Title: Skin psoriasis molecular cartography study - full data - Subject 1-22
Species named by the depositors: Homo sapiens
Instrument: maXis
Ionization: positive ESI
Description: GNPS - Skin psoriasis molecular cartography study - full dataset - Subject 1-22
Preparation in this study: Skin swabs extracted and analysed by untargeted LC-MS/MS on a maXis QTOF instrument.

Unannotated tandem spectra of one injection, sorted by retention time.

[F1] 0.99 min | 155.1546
155.1543[1000]|97.0660[76]|111.0424[57]|109.0652[52]|137.0631[44]|110.0369[39]|152.0688[32]|95.0488[31]|81.0375[29]|93.0325[26]|137.0974[26]|114.0987[25]|101.9854[22]|137.9724[22]|137.0353[21]|125.0578[19]|138.0901[17]|110.0748[16]|137.1252[16]|131.9689[14]

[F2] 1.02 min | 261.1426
261.1408[1000]|227.1311[263]|245.0688[257]|244.1227[255]|245.0962[210]|102.0526[202]|243.1338[196]|132.1003[195]|130.0504[189]|224.0553[170]|227.1569[160]|198.1173[154]|95.0477[151]|143.1057[145]|97.1038[134]|147.0707[126]|86.1132[122]|90.9449[117]|105.0438[117]|132.1730[117]|209.0714[117]|232.1281[116]|84.0466[115]|221.1578[110]|199.0728[108]|128.9666[106]|225.1109[105]|177.0856[104]

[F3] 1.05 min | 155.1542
155.1527[1000]|137.0940[64]|137.0594[57]|137.0199[51]|80.0007[40]|83.0465[38]|95.0460[36]|99.0443[31]|109.0994[29]|112.0786[28]|138.0287[26]|118.9407[25]|111.0414[24]|109.0668[23]|100.9305[22]|138.0631[22]|131.9700[20]|113.9640[20]|79.0542[18]|91.0578[17]

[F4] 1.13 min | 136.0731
136.0711[1000]|102.9886[92]|119.0022[86]|94.0409[72]|97.9895[55]

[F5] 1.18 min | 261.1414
261.1410[1000]|151.0761[175]|132.1012[156]|199.0621[142]|225.1494[126]|227.1685[110]|144.1189[107]|227.1340[107]|244.1488[103]|259.0810[103]|224.1031[102]|242.1489[98]|253.0836[94]|198.1115[93]|153.0906[92]|216.0528[92]|209.1606[91]|173.0703[90]|225.2035[88]|217.1063[87]|156.0646[86]|185.0803[86]|244.0273[86]|177.9768[84]|84.9576[83]|243.0781[83]|235.0898[82]|245.0926[79]

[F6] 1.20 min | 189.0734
146.0609[1000]|189.0750[467]|118.0664[284]|144.0784[160]|147.0650[148]|171.0672[116]|170.0620[89]|173.0791[83]|171.1030[79]|97.0641[76]|115.0758[58]|155.1053[55]|90.0745[50]|119.0630[49]|137.1084[46]|160.0737[45]|131.0695[43]|127.0526[42]|173.1153[38]|161.1327[36]|153.0178[31]|157.0881[28]|178.0904[26]

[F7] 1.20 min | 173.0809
114.0914[1000]|173.0791[640]|155.1041[557]|95.0890[187]|97.0704[186]|113.0601[156]|156.1165[152]|109.1074[148]|119.0891[142]|131.9302[129]|158.0128[127]|155.0658[100]|170.0733[100]|139.0768[97]|115.1350[94]|128.1021[94]|127.0766[93]|150.0130[78]|117.0529[55]

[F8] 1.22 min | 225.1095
225.1072[1000]|209.1606[176]|114.0901[154]|169.1233[136]|207.0930[131]|178.1011[130]|149.0920[103]|105.0393[101]|109.0971[99]|206.1551[97]|159.9666[95]|171.1215[95]|209.1380[85]|207.1454[82]|109.0636[78]|120.0691[78]|151.0738[76]|121.0823[72]|93.0737[69]|207.0595[69]|149.1320[66]|163.0906[46]

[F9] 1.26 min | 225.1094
225.1106[1000]|114.0904[454]|207.0904[147]|109.1026[125]|103.0413[111]|149.1357[107]|209.0736[103]|142.0892[98]|171.1149[96]|206.1089[86]|92.0599[77]|167.0972[75]|182.1173[75]|103.0730[74]|87.0409[72]|209.1698[71]|127.1079[70]|207.0612[70]|133.0627[68]|169.0866[68]|201.0866[68]|123.0397[67]|91.0402[67]|184.0379[67]|166.1376[66]|183.0567[65]|167.1416[62]|113.0787[59]

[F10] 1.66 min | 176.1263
141.0906[1000]|159.1024[654]|97.0626[201]|159.0659[189]|159.9712[116]|98.0679[88]|99.0783[88]|123.0766[78]|157.0817[71]|160.1282[70]|118.9410[67]|111.0429[66]|142.0923[64]|101.0601[60]|83.0480[59]|147.0421[58]|160.1063[57]|91.0517[53]|115.0188[51]|148.0659[51]|157.9717[50]|150.0992[46]|87.0396[40]|132.9448[40]|141.9558[33]|158.0946[27]

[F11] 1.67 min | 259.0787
259.0783[1000]|123.1165[61]|207.1368[58]|225.1478[45]|154.0844[41]|241.1030[39]|241.1612[39]|243.1198[39]|132.0989[34]|137.0971[32]|116.9659[31]|96.1202[30]|117.0517[27]|125.0949[27]|242.1364[25]|121.1011[24]|143.1121[24]|130.0468[24]|187.0551[24]|210.1115[23]|252.1744[23]|177.0907[23]|241.0620[23]|153.0880[22]|208.1430[22]|99.0469[22]|129.1037[22]|246.1790[22]

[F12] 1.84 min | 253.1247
235.1056[1000]|207.1208[821]|103.0415[753]|236.1172[628]|161.0686[449]|97.0992[375]|110.0690[357]|109.0630[345]|175.1120[339]|207.0412[336]|217.1019[330]|125.0607[327]|206.0453[327]|99.0408[315]|237.0872[298]|162.0880[292]|208.0975[292]|151.0774[289]|183.0998[289]|193.0828[289]|191.0939[277]|213.0713[277]|127.0775[268]|129.0992[268]|150.0565[268]|153.0863[268]|96.0439[259]|210.1091[253]

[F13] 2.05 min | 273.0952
273.0944[1000]|271.1579[57]|255.1190[37]|155.0658[34]|170.0811[34]|90.0892[31]|126.0963[31]|181.0829[31]|236.0583[30]|136.1122[30]|163.0751[28]|191.0743[28]|254.1200[26]|215.0830[26]|229.0757[26]|250.0508[25]|185.1069[25]|239.1288[25]|165.0691[24]|202.1069[24]|187.0543[24]|188.0645[24]|167.0828[23]|185.0736[23]|210.1541[23]|161.0951[23]|237.0736[23]|227.0735[23]

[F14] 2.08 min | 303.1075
303.1050[1000]|137.0597[466]|138.0639[47]|231.0828[41]|167.0700[35]|285.1142[31]|149.0580[30]|301.1364[25]|273.1085[24]|286.1379[20]|285.1966[20]|267.1584[19]|238.1530[19]|256.1318[19]|200.0648[19]|151.0426[16]|300.1724[16]|126.0938[15]|181.0608[15]|99.1147[14]|257.0098[14]|139.0429[14]|143.1021[14]|157.1238[14]|250.1228[14]|221.1171[14]|91.0536[14]|241.0838[14]

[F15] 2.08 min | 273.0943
273.0934[1000]|271.1510[32]|123.0425[32]|140.0801[21]|104.0704[21]|201.0729[20]|254.1432[19]|255.1189[19]|257.1534[19]|271.1199[18]|235.1337[17]|195.1440[16]|210.0605[16]|240.0521[16]|231.0432[16]|195.0202[15]|158.0630[14]|97.0334[14]|137.1009[13]|165.1615[13]|245.0274[13]|137.0594[13]|235.0476[13]|260.0710[13]|203.1109[13]|214.1970[13]|95.0505[13]|148.0133[12]

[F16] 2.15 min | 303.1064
303.1052[1000]|137.0596[384]|138.0629[37]|245.1009[36]|231.0837[20]|285.1764[17]|267.1652[16]|301.1508[14]|284.1742[13]|301.1246[12]|247.0284[12]|181.0628[12]|170.0744[12]|122.0356[11]|179.0691[10]|167.0739[10]|284.1440[10]|187.1049[8]|149.0595[8]|99.0448[8]|137.0884[8]|237.1410[8]|286.1393[8]|286.1912[8]|209.1027[8]|258.0888[8]

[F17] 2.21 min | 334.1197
334.1188[1000]|275.1093[995]|167.0705[195]|137.0603[156]|149.0594[133]|276.1141[131]|287.1080[43]|217.1057[41]|277.1109[39]|150.0624[38]

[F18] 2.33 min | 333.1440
149.0605[1000]|137.0595[865]|167.0694[784]|331.2099[496]|188.0676[301]|205.0963[276]|275.1079[224]|105.0338[132]|315.1256[128]|317.1545[124]|275.1469[118]|168.0719[106]|146.0594[96]|114.0928[91]|316.1488[87]|199.0961[81]|183.0733[80]|149.0943[76]|187.0809[75]|297.1238[72]|303.1273[70]|150.0637[69]|209.1542[66]|215.0543[66]|209.0704[66]|215.1394[66]|116.0871[65]|151.0699[65]

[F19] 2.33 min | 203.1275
187.0952[1000]|203.1299[776]|169.0847[402]|123.0786[337]|185.0797[258]|105.0637[199]|156.1050[198]|121.1024[188]|184.1272[185]|167.1119[183]|118.0841[175]|167.0655[173]|127.0753[172]|175.0694[162]|145.0667[158]|171.1018[134]|199.0303[123]|185.1187[91]|175.1164[74]

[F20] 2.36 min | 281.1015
281.0992[1000]|263.0951[975]|185.0806[813]|265.1371[510]|279.1694[455]|109.1005[394]|123.0795[379]|141.0899[377]|264.0979[358]|89.0251[339]|263.1234[337]|226.0792[335]|237.0253[335]|167.0764[320]|147.8523[318]|268.0727[318]|264.1585[309]|277.0732[299]|191.0727[271]|106.0450[265]|161.0242[258]|250.0926[241]|201.0135[227]|221.0786[227]|238.0765[222]|159.0300[220]|167.0344[220]|147.0968[218]

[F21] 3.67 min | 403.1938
403.1931[1000]|331.1723[402]|273.1652[51]|332.1741[45]|369.1077[40]|345.1864[30]|349.1963[20]|367.2128[20]|208.0590[17]|370.1150[13]|346.1899[13]|401.2113[12]|293.0896[12]|132.0444[11]|333.1773[11]|203.0719[10]|123.0815[9]|167.1062[9]|249.1151[9]|369.2186[9]|274.1794[9]|151.0726[9]|273.1317[8]|149.0918[8]

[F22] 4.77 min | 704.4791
704.4753[1000]|157.1225[141]|131.0702[126]|133.0856[65]|175.1324[53]|233.1756[53]|702.3712[52]|701.3726[50]|415.2545[46]|117.0891[46]|99.0808[42]|687.4331[39]|189.1130[33]|702.4567[30]|239.1550[24]|688.4380[23]|115.0742[21]|657.3625[20]|295.1136[20]|132.0775[20]|170.0856[19]|694.8963[19]|471.3183[19]|395.1968[18]|129.0865[18]|89.0610[18]|473.2991[18]|159.1174[18]

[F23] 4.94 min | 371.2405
371.2409[1000]|369.2238[199]|329.1942[55]|327.1817[18]|337.2380[17]|351.2603[12]|353.2276[12]|261.2145[11]|163.1138[11]|185.1181[11]|229.1440[10]|111.0829[10]|353.2690[10]|99.0817[10]|239.1547[10]|355.2350[9]|173.1183[9]|184.1752[8]|271.1627[8]|99.0448[8]|125.0934[8]|175.1337[8]|93.0684[8]|353.1954[8]|354.2443[8]|123.1153[8]|155.1233[8]|167.0701[8]

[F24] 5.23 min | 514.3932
514.3929[1000]|497.3704[543]|131.1063[469]|189.1492[258]|498.3712[151]|117.0901[127]|512.3785[107]|157.1217[87]|233.1749[86]|175.1331[82]|495.3579[75]|99.0804[68]|103.0415[66]|173.1549[65]|247.1914[64]|133.0839[58]|207.1623[56]|512.3336[51]|479.3359[44]|115.1111[42]|251.1855[42]|115.0728[41]|131.0714[40]|107.0870[39]|123.0780[36]|305.2348[35]|133.0990[34]|496.3548[34]

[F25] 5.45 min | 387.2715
387.2704[1000]|385.2445[36]|111.0803[32]|323.1770[27]|355.2519[25]|93.0686[24]|191.1060[24]|97.1015[19]|167.1065[19]|109.0994[19]|133.0888[19]|101.0595[18]|173.1191[18]|189.1127[18]|163.1133[17]|179.1042[17]|299.1429[17]|369.2646[16]|369.2289[16]|161.1164[15]|117.0954[15]|380.8433[15]|143.0895[14]|351.2130[14]|169.1166[14]|183.1023[14]|201.1072[14]|159.0992[14]

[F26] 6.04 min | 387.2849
117.0910[1000]|175.1331[668]|233.1752[345]|291.2177[93]|99.0808[70]|118.0944[64]|176.1363[58]|327.0807[57]|349.2601[42]|251.1912[40]|135.1011[37]|367.2677[35]|115.0743[33]|101.0960[28]|117.1172[22]|146.1101[22]|234.1786[22]|309.2297[22]|204.1560[20]|193.1440[20]

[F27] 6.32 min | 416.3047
117.0903[1000]|175.1323[689]|233.1742[326]|291.2155[121]|115.0743[76]|99.0797[75]|204.1527[74]|176.1352[73]|118.0932[67]|349.2575[54]|234.1778[46]|146.1133[40]|367.2701[35]|108.0834[32]|309.2283[31]|407.3052[29]|101.0968[28]|135.0996[28]|292.2191[24]|251.1815[24]|157.1211[21]

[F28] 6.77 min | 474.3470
117.0908[1000]|175.1331[766]|233.1745[337]|291.2180[112]|115.0745[90]|99.0796[73]|204.1525[70]|234.1789[69]|118.0945[67]|146.1118[60]|176.1357[53]|135.1003[51]|349.2582[48]|101.0965[38]|309.2300[37]|157.1217[34]|133.0856[28]|367.2665[26]|108.0840[25]|166.1286[23]|193.1441[22]|425.3181[22]

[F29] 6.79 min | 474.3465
117.0906[1000]|175.1325[777]|233.1738[371]|291.2164[117]|146.1113[97]|204.1539[86]|118.0943[69]|234.1775[61]|99.0808[57]|176.1368[57]|349.2588[54]|115.0739[51]|157.1223[38]|135.1006[37]|367.2682[32]|108.0858[32]|101.0958[26]|407.2970[25]|137.1060[20]

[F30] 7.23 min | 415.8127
157.1214[1000]|117.0905[872]|175.1320[670]|99.0798[599]|233.1737[397]|115.0753[200]|291.2170[194]|215.1624[167]|101.0963[97]|135.1000[74]|158.1254[73]|81.0301[69]|349.2581[66]|234.1784[61]|176.1371[56]|367.2670[55]|273.2048[46]|100.0827[43]|251.1859[43]|407.2992[43]|216.1678[42]|118.0931[40]|309.2254[40]|371.2410[38]|97.0650[32]|206.1421[29]|193.1424[27]|159.1338[26]

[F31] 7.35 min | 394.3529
377.3267[1000]|378.3279[355]|195.1224[333]|133.0871[82]|89.0578[68]|377.7453[31]|196.1273[30]|271.2594[28]|379.3385[26]|357.2741[26]|149.1284[25]|172.0649[25]|270.2349[23]

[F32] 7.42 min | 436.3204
117.0908[1000]|175.1329[644]|157.1220[405]|99.0797[376]|233.1743[309]|115.0750[191]|101.0969[92]|291.2146[85]|234.1782[68]|118.0950[56]|349.2587[51]|158.1250[45]|251.1847[42]|135.1040[40]|215.1662[35]|176.1342[34]|425.3084[29]|417.3354[25]|309.2197[23]|108.0840[23]|367.2726[22]|100.0841[22]|235.1822[22]|81.0675[20]
